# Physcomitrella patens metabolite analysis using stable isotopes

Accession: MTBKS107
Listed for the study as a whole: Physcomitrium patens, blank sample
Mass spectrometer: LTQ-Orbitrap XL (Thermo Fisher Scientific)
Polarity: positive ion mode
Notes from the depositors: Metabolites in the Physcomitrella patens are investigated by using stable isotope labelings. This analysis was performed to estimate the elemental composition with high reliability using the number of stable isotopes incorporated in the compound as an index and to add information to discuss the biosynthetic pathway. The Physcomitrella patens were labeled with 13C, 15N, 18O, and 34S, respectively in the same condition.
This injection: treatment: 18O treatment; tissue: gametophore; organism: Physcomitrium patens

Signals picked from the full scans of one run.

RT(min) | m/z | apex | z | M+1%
30.11 | 201.149 | 5.6e4 | 1 | 13
30.11 | 193.122 | 5.2e4 | 1 | 8
30.11 | 621.280 | 2.3e4 | - | -
30.11 | 183.138 | 1.9e4 | - | -
30.16 | 171.149 | 1.2e5 | - | -
30.16 | 200.237 | 4.1e4 | - | -
30.16 | 216.196 | 3.8e4 | - | -
30.24 | 209.117 | 2.6e4 | - | -
30.24 | 215.146 | 1.4e4 | - | -
30.24 | 227.128 | 1.4e4 | - | -
30.28 | 334.295 | 2.3e4 | - | -
30.28 | 336.299 | 2.1e4 | - | -
30.32 | 158.961 | 1.0e5 | 1 | 2
30.32 | 539.249 | 1.6e4 | 1 | 38
30.32 | 112.018 | 1.6e4 | - | -
30.37 | 521.238 | 2.2e4 | 1 | 34
30.41 | 388.233 | 1.6e4 | 1 | 35
30.49 | 110.020 | 8.4e4 | - | -
30.58 | 575.096 | 9.2e4 | 1 | 28
30.58 | 579.105 | 3.5e4 | 1 | 32
30.58 | 193.122 | 2.8e4 | - | -
30.62 | 158.003 | 1.1e5 | - | -
30.66 | 581.120 | 2.0e4 | 1 | 41
30.71 | 574.106 | 2.9e4 | - | -
30.75 | 111.020 | 1.1e5 | - | -
30.75 | 175.096 | 3.7e4 | - | -
30.79 | 199.988 | 1.1e5 | 1 | 4
30.79 | 227.983 | 1.1e5 | 1 | 6
30.79 | 149.956 | 2.6e4 | - | -
30.79 | 303.884 | 2.6e4 | - | -
30.79 | 184.986 | 2.1e4 | - | -
30.79 | 170.469 | 1.8e4 | - | -
30.79 | 201.008 | 1.6e4 | - | -
30.83 | 102.034 | 5.3e4 | - | -
30.83 | 232.980 | 5.2e4 | - | -
30.83 | 112.018 | 4.5e4 | - | -
30.83 | 184.961 | 2.2e4 | - | -
30.87 | 209.154 | 3.0e4 | - | -
30.87 | 191.143 | 2.8e4 | - | -
31.04 | 195.138 | 8.8e4 | 1 | 11
31.04 | 523.254 | 2.7e4 | 1 | 25
31.04 | 177.127 | 2.0e4 | - | -
31.09 | 271.242 | 1.9e4 | - | -
31.09 | 572.343 | 1.9e4 | - | -
31.17 | 470.260 | 3.9e4 | - | -
31.17 | 348.202 | 1.6e4 | - | -
31.34 | 171.149 | 1.1e5 | - | -
31.55 | 289.249 | 3.2e4 | - | -
31.64 | 171.149 | 1.1e5 | - | -
31.68 | 110.020 | 8.5e4 | - | -
31.85 | 555.092 | 1.6e4 | - | -
31.85 | 112.018 | 1.5e4 | - | -
31.89 | 402.249 | 1.5e4 | 1 | 20
31.89 | 287.237 | 1.5e4 | - | -
31.98 | 158.003 | 8.4e4 | - | -
32.02 | 484.275 | 2.2e4 | - | -
32.15 | 209.117 | 1.7e4 | - | -
32.23 | 246.170 | 1.9e4 | - | -
32.23 | 229.143 | 1.4e4 | - | -
32.36 | 555.092 | 1.5e4 | 1 | 28
32.49 | 288.253 | 3.5e4 | 1 | 19
32.62 | 666.434 | 6.8e4 | 1 | 36
32.66 | 362.217 | 8.4e4 | 1 | 15
32.70 | 420.259 | 3.2e4 | 1 | 21
32.74 | 229.162 | 1.5e4 | - | -
32.79 | 214.180 | 2.0e4 | - | -
32.91 | 404.207 | 1.6e4 | - | -
33.00 | 343.295 | 1.4e5 | 1 | 20
33.12 | 171.149 | 1.1e5 | - | -
33.12 | 287.141 | 7.6e4 | 1 | 15
33.21 | 373.240 | 1.5e4 | - | -
33.29 | 214.253 | 1.7e4 | - | -
33.34 | 191.164 | 3.5e4 | 1 | 9
33.42 | 224.063 | 6.1e4 | - | -
33.46 | 484.275 | 3.4e4 | - | -
33.59 | 1151.640 | 7.3e4 | 3 | 217
33.59 | 230.248 | 2.6e4 | - | -
33.59 | 864.484 | 2.5e4 | 2 | 103
33.59 | 864.232 | 2.1e4 | 2 | 133
33.73 | 112.018 | 2.0e4 | - | -
33.90 | 555.293 | 3.2e4 | 1 | 26
33.98 | 573.303 | 2.3e4 | 1 | 28
34.19 | 242.212 | 1.8e4 | - | -
34.24 | 834.282 | 1.5e4 | 1 | 30
34.53 | 355.230 | 3.2e4 | - | -
34.53 | 167.013 | 2.1e4 | - | -
34.57 | 112.087 | 1.4e4 | - | -
34.61 | 418.298 | 2.3e4 | - | -
34.78 | 222.170 | 2.8e4 | - | -
34.82 | 205.144 | 9.6e4 | 1 | 8
34.95 | 404.283 | 1.5e4 | - | -
35.29 | 432.238 | 3.7e4 | 1 | 21
35.29 | 404.207 | 2.4e4 | - | -
35.29 | 418.223 | 2.2e4 | - | -
35.29 | 387.180 | 1.7e4 | - | -
35.37 | 243.177 | 1.4e4 | - | -
35.41 | 574.325 | 1.4e4 | 1 | 25
35.45 | 599.409 | 4.7e4 | - | -
35.49 | 259.238 | 5.3e4 | 1 | 13
35.49 | 293.200 | 1.8e4 | - | -
35.53 | 273.254 | 1.3e5 | 1 | 15
35.53 | 199.133 | 3.3e4 | - | -
35.53 | 291.195 | 2.1e4 | - | -
35.53 | 250.178 | 2.0e4 | - | -
35.53 | 211.169 | 1.4e4 | - | -
35.57 | 600.413 | 2.3e4 | - | -
35.57 | 638.439 | 2.0e4 | 1 | 39
35.57 | 449.156 | 1.5e4 | - | -
35.61 | 348.326 | 3.3e4 | - | -
35.65 | 241.074 | 3.9e4 | - | -
35.65 | 316.284 | 2.9e4 | 1 | 18
35.65 | 248.059 | 1.9e4 | - | -
35.65 | 191.128 | 1.5e4 | - | -
35.77 | 390.267 | 1.9e4 | - | -
35.81 | 674.439 | 1.4e4 | - | -
35.93 | 186.956 | 1.2e5 | - | -
36.02 | 112.018 | 2.1e4 | - | -
36.02 | 293.200 | 2.0e4 | - | -
36.02 | 291.196 | 1.8e4 | - | -
36.02 | 295.227 | 1.7e4 | - | -
36.10 | 426.288 | 1.4e4 | 1 | 20
36.14 | 398.267 | 2.0e4 | - | -
36.22 | 694.401 | 6.8e4 | 1 | 35
36.22 | 677.374 | 4.9e4 | 1 | 29
36.22 | 959.650 | 2.8e4 | - | -
36.22 | 659.363 | 1.7e4 | 1 | 47
36.31 | 404.319 | 4.7e4 | 1 | 22
36.47 | 390.303 | 3.2e4 | 1 | 24
36.56 | 539.321 | 2.4e4 | 1 | 28
36.60 | 694.401 | 1.6e4 | - | -
36.64 | 105.070 | 3.6e4 | - | -
36.67 | 404.231 | 2.5e4 | - | -
36.67 | 487.244 | 1.9e4 | - | -
36.67 | 445.233 | 1.6e4 | 1 | 29
36.67 | 474.285 | 1.6e4 | - | -
36.67 | 249.218 | 1.5e4 | - | -
36.67 | 404.191 | 1.4e4 | - | -
36.73 | 105.070 | 1.4e5 | 1 | 5
36.73 | 281.102 | 1.4e5 | 1 | 13
36.73 | 369.170 | 1.3e5 | 1 | 20
36.73 | 811.309 | 1.2e5 | 1 | 47
36.73 | 409.162 | 9.8e4 | 1 | 21
36.73 | 241.567 | 8.7e4 | 2 | 22
36.73 | 795.335 | 8.5e4 | 1 | 45
36.73 | 471.249 | 8.1e4 | 1 | 27
36.73 | 425.136 | 7.9e4 | 1 | 29
36.73 | 121.065 | 5.9e4 | - | -
36.73 | 460.269 | 5.6e4 | 1 | 26
36.73 | 498.260 | 3.6e4 | 1 | 29
36.73 | 221.053 | 2.6e4 | 2 | 21
36.73 | 446.217 | 2.6e4 | - | -
36.73 | 457.233 | 2.5e4 | 1 | 29
36.73 | 147.065 | 2.4e4 | - | -
36.73 | 414.140 | 2.4e4 | 2 | 44
36.73 | 487.106 | 1.9e4 | 1 | 37
36.73 | 406.154 | 1.7e4 | 2 | 45
36.73 | 471.133 | 1.4e4 | - | -
36.73 | 818.411 | 1.4e4 | 1 | 78
36.77 | 387.169 | 8.7e4 | 1 | 21
36.77 | 387.192 | 8.2e4 | 1 | 9
36.77 | 387.189 | 7.2e4 | 1 | 10
36.77 | 404.195 | 6.6e4 | 1 | 28
36.77 | 404.219 | 6.4e4 | 1 | 23
36.77 | 404.216 | 5.6e4 | 1 | 26
36.77 | 233.580 | 5.3e4 | 2 | 37
36.77 | 804.396 | 4.1e4 | 1 | 44
36.77 | 486.097 | 3.5e4 | - | -
36.77 | 387.198 | 3.3e4 | - | -
36.77 | 336.275 | 2.7e4 | 1 | 21
36.77 | 350.290 | 2.6e4 | 1 | 17
36.77 | 387.159 | 2.5e4 | - | -
36.77 | 790.354 | 2.5e4 | - | -
36.77 | 404.226 | 2.5e4 | - | -
36.77 | 432.227 | 2.4e4 | - | -
36.77 | 404.184 | 2.3e4 | - | -
36.77 | 387.203 | 2.3e4 | - | -
36.77 | 790.410 | 2.2e4 | - | -
36.77 | 432.250 | 2.1e4 | - | -
36.77 | 263.091 | 2.0e4 | - | -
36.77 | 388.193 | 1.9e4 | - | -
36.77 | 405.219 | 1.7e4 | - | -
36.77 | 418.210 | 1.6e4 | - | -
36.77 | 127.039 | 1.5e4 | - | -
36.77 | 418.236 | 1.5e4 | - | -
36.77 | 262.080 | 1.4e4 | - | -
36.77 | 418.232 | 1.4e4 | - | -
36.80 | 271.188 | 1.3e5 | 1 | 13
36.80 | 173.154 | 7.8e4 | 1 | 10
36.80 | 115.112 | 2.0e4 | - | -
36.80 | 249.215 | 1.7e4 | - | -
36.80 | 266.238 | 1.7e4 | - | -
36.80 | 249.197 | 1.6e4 | - | -
36.84 | 287.162 | 1.4e4 | - | -
36.91 | 158.154 | 6.9e4 | 1 | 7
37.03 | 958.646 | 5.4e4 | - | -
37.11 | 549.080 | 4.3e4 | - | -
37.11 | 767.502 | 1.9e4 | 1 | 29
37.29 | 448.291 | 3.5e4 | 1 | 23
37.34 | 617.514 | 2.4e4 | - | -
37.42 | 371.327 | 3.4e4 | 1 | 18
